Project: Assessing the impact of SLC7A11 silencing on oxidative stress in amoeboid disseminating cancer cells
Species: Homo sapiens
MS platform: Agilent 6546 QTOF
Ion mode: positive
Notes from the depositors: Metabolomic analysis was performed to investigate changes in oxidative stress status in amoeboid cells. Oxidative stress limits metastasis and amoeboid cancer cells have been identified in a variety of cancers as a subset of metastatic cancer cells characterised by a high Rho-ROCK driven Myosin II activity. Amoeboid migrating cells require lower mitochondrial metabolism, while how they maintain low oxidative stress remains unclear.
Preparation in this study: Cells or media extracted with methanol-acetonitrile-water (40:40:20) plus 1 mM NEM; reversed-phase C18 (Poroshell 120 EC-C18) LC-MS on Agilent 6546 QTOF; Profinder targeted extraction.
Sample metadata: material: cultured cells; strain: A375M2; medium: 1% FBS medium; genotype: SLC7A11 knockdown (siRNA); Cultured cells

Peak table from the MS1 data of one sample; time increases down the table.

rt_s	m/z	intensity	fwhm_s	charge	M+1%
1036	507.195	9.9e3	8	1	36
1036	315.154	6.8e3	6	-	-
1037	412.351	1.5e4	6	-	-
1037	256.298	1.1e4	7	-	-
1037	351.192	4.5e3	9	-	-
1037	525.282	4.5e3	45	-	-
1038	415.209	2.2e4	5	1	29
1038	851.391	1.3e4	5	1	58
1038	242.915	1.2e4	266	-	-
1038	967.581	8.3e3	7	1	61
1038	848.532	6.0e3	7	-	-
1038	119.085	5.4e3	5	-	-
1039	460.266	7.3e3	7	1	39
1040	293.293	9.0e3	4	-	-
1040	285.105	4.7e3	6	-	-
1041	305.170	7.1e3	9	-	-
1041	450.288	6.7e3	5	-	-
1042	339.298	6.1e3	5	-	-
1043	359.144	1.4e4	6	1	27
1043	287.084	1.4e4	71	-	-
1043	555.377	1.1e4	12	-	-
1043	617.245	1.1e4	10	1	42
1043	391.326	1.1e4	6	1	27
1043	355.366	5.5e3	25	-	-
1044	824.607	1.2e4	5	1	54
1044	450.305	6.2e3	6	-	-
1044	474.413	5.6e3	4	-	-
1045	329.134	1.6e4	6	1	22
1045	327.176	7.3e3	6	-	-
1045	467.187	5.1e3	17	-	-
1045	439.228	4.6e3	7	-	-
1046	475.321	1.1e4	23	-	-
1046	518.438	6.9e3	8	-	-
1046	429.185	5.7e3	45	-	-
1046	410.371	5.6e3	8	-	-
1047	409.340	1.3e4	5	1	39
1047	335.099	4.8e3	61	-	-
1047	353.340	4.6e3	34	-	-
1047	348.324	4.6e3	4	-	-
1048	256.298	1.1e4	6	-	-
1048	393.150	1.0e4	7	1	28
1048	251.124	5.5e3	11	-	-
1049	433.339	1.9e4	6	1	40
1049	339.152	9.4e3	6	1	29
1049	367.164	6.6e3	6	-	-
1049	113.059	5.6e3	14	-	-
1049	487.357	4.7e3	53	-	-
1050	269.136	1.6e4	6	-	-
1050	107.085	1.1e4	7	-	-
1050	331.166	1.1e4	7	-	-
1050	181.121	1.1e4	6	-	-
1050	163.074	9.7e3	6	-	-
1050	209.115	8.6e3	6	-	-
1050	329.227	6.6e3	10	-	-
1050	295.188	6.3e3	6	-	-
1050	195.100	4.6e3	6	-	-
1051	241.142	1.9e4	6	1	18
1051	135.079	1.2e4	6	-	-
1051	345.182	6.5e3	5	-	-
1051	454.172	5.6e3	8	-	-
1052	359.144	6.8e3	6	-	-
1052	371.274	5.5e3	19	-	-
1052	547.343	5.2e3	12	-	-
1053	468.306	1.5e4	7	1	28
1053	490.287	1.3e4	7	1	32
1053	305.282	1.2e4	28	1	32
1053	529.353	9.7e3	10	1	36
1053	355.279	6.0e3	51	-	-
1053	325.320	4.9e3	9	-	-
1054	104.106	9.2e3	31	-	-
1055	417.141	2.0e4	6	1	25
1055	337.320	6.9e3	6	-	-
1055	425.155	5.8e3	11	-	-
1055	367.142	5.7e3	5	-	-
1056	963.498	1.2e4	5	1	63
1056	493.245	1.1e4	5	2	42
1056	351.175	9.1e3	5	-	-
1057	353.350	1.5e4	7	1	31
1057	335.217	7.8e3	20	-	-
1057	504.340	5.7e3	18	-	-
1057	482.357	5.4e3	28	-	-
1057	493.240	5.3e3	8	2	89
1057	571.357	4.7e3	19	-	-
1058	194.116	1.1e4	7	-	-
1058	343.149	5.9e3	10	-	-
1059	471.230	8.2e3	6	2	50
1059	304.309	6.3e3	10	-	-
1059	495.218	5.9e3	6	-	-
1060	319.309	1.6e4	4	1	20
1060	307.074	1.1e4	6	-	-
1060	285.091	6.0e3	6	-	-
1060	624.317	4.7e3	44	-	-
1061	555.381	1.4e4	8	-	-
1061	449.146	1.1e4	5	1	27
1061	391.329	9.8e3	6	1	31
1061	590.453	6.4e3	51	-	-
1061	317.104	4.8e3	23	-	-
1062	771.515	1.5e4	6	1	46
1062	647.387	1.4e4	8	1	41
1062	913.547	1.1e4	6	1	56
1062	235.131	1.1e4	9	-	-
1062	273.087	8.8e3	6	-	-
1062	427.170	8.6e3	17	-	-
1062	377.164	6.9e3	6	-	-
1062	496.386	4.9e3	4	-	-
1063	318.313	1.9e4	5	-	-
1063	789.420	1.4e4	5	1	42
1063	332.329	9.9e3	4	-	-
1063	415.120	6.8e3	6	-	-
1063	431.244	6.4e3	8	-	-
1063	355.301	5.3e3	16	-	-
1064	281.293	2.0e4	5	1	22
1064	280.297	7.1e3	6	-	-
1064	330.334	4.5e3	4	-	-
1065	623.312	9.4e3	63	-	-
1065	307.222	6.5e3	12	-	-
1065	314.283	4.5e3	6	-	-
1066	270.314	6.2e3	5	-	-
1066	421.217	4.5e3	6	-	-
1067	451.191	1.8e4	6	1	27
1067	249.108	1.3e4	7	-	-
1067	1069.782	4.5e3	23	-	-
1067	357.165	4.5e3	8	-	-
1068	299.100	5.0e3	6	-	-
1069	595.281	6.2e3	25	-	-
1070	539.207	2.4e4	6	1	28
1070	315.154	1.5e4	7	1	24
1070	310.233	1.4e4	7	1	25
1070	342.371	1.3e4	6	1	28
1070	423.196	1.0e4	7	1	23
1070	645.294	9.0e3	52	1	34
1070	371.144	8.8e3	12	-	-
1070	556.368	7.9e3	103	-	-
1070	700.506	6.0e3	7	1	45
1070	288.252	4.9e3	6	-	-
1072	417.279	7.8e3	7	-	-
1072	782.560	5.4e3	49	-	-
1073	407.165	1.9e4	6	1	27
1073	945.649	6.6e3	29	-	-
1073	682.350	6.3e3	5	-	-
1073	434.228	4.9e3	50	-	-
1074	555.367	2.0e4	58	-	-
1074	555.394	1.4e4	7	-	-
1074	285.202	1.0e4	6	-	-
1075	329.227	8.8e3	7	1	24
1075	373.254	8.6e3	7	-	-
1075	415.300	5.2e3	16	-	-
1076	286.879	6.2e3	122	-	-
1077	571.359	5.3e3	52	-	-
1077	945.675	5.0e3	12	-	-
1078	583.269	7.5e3	7	-	-
1078	821.516	6.8e3	56	-	-
1079	431.245	9.4e3	12	-	-
1079	945.659	6.1e3	63	-	-
1080	337.232	9.5e3	8	-	-
1080	507.216	6.9e3	9	-	-
1081	457.152	8.1e3	7	1	33
1081	435.354	7.0e3	6	-	-
1081	1054.796	5.9e3	24	1	40
1081	493.165	5.7e3	6	-	-
1081	369.258	5.1e3	8	-	-
1082	555.376	1.7e4	12	-	-
1082	493.243	1.2e4	6	2	58
1083	820.515	1.4e4	53	-	-
1084	550.250	1.2e4	6	1	35
1084	528.267	9.4e3	6	1	30
1085	425.284	9.9e3	9	1	28
1085	249.181	8.2e3	7	1	19
1085	385.340	7.5e3	5	-	-
1085	300.287	7.2e3	10	-	-
1085	471.232	6.5e3	6	-	-
1086	539.243	2.1e4	8	1	34
1086	381.259	1.4e4	7	1	28
1086	935.446	6.8e3	6	1	65
1088	555.395	1.2e4	17	-	-
1088	520.248	1.1e4	6	1	42
1088	268.298	7.5e3	6	-	-
1088	621.296	6.2e3	23	-	-
1088	415.301	6.2e3	21	1	30
1088	469.180	6.2e3	13	-	-
1089	451.170	1.5e4	6	1	24
1089	548.271	1.4e4	6	1	32
1089	526.289	1.4e4	6	1	28
1089	494.320	9.4e3	9	1	30
1089	570.252	5.9e3	7	-	-
1089	413.215	4.6e3	6	-	-
1090	516.302	1.1e4	7	1	24
1090	448.251	6.9e3	16	1	33
1090	645.297	5.8e3	8	-	-
1090	580.337	5.3e3	5	-	-
1090	643.276	4.9e3	17	-	-
1091	312.360	1.9e4	4	1	24
1091	303.154	7.8e3	15	-	-
1091	367.366	6.7e3	7	-	-
1091	432.246	5.4e3	5	-	-
1092	773.394	5.9e3	6	1	52
1092	475.363	4.6e3	8	-	-
1093	365.112	5.9e3	6	-	-
1093	879.513	4.9e3	7	1	77
1095	601.249	2.0e4	6	1	37
